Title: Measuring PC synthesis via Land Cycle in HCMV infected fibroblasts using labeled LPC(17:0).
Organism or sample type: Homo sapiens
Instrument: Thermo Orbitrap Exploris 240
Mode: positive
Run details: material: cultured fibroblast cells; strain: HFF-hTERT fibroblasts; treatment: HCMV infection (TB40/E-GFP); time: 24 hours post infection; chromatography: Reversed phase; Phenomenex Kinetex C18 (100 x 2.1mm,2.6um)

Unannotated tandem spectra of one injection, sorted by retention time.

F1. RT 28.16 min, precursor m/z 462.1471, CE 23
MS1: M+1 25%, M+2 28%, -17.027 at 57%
64.9071|928  72.9029|907  175.8258|867  201.2339|999  229.9925|770  451.0428|839

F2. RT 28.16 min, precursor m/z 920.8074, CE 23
180.9326|830  207.2431|921  280.0862|874  361.8727|786  429.0709|829  490.9583|999

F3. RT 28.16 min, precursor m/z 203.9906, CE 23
62.0413|139  70.9716|151  82.8827|152  134.9961|130  143.1732|148  203.9908|999

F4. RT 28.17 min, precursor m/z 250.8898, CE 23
78.0324|741  135.0800|999  150.8724|701  175.1714|772

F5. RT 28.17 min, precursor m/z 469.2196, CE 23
60.0559|396  87.9717|561  158.2005|420  160.1878|410  227.9693|521  260.7675|481  265.9750|434  322.7975|342  469.2194|999

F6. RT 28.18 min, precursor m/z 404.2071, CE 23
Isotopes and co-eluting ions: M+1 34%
62.6066|815  71.5695|680  108.2887|677  110.4475|702  118.2961|727  121.8176|727  140.6539|751  140.9883|803  211.5847|909  219.2560|999  385.5665|718

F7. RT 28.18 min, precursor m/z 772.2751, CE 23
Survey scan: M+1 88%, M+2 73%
88.9783|999  124.0855|749  166.1985|889  241.9030|830  622.0684|825  661.5192|857  705.9600|888  748.2725|844

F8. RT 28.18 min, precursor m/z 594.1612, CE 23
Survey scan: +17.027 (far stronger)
88.9781|909  103.9537|759  157.8535|827  174.1045|710  291.8976|999  546.9782|899  577.2926|792

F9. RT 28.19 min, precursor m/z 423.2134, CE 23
91.9544|85  273.8052|82  337.3546|75  417.7435|68  423.2141|999

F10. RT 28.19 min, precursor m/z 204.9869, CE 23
46.0161|108  62.9894|100  88.9783|126  204.9868|999

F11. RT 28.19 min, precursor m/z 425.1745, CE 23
86.0422|215  193.2407|235  220.7485|261  289.8373|220  346.7401|252  347.7761|263  425.1745|999

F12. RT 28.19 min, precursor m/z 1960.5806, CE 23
154.4610|761  207.2943|779  255.2171|725  355.7727|826  380.6844|899  613.9127|879  633.1367|999  1012.8942|834  1148.1869|853
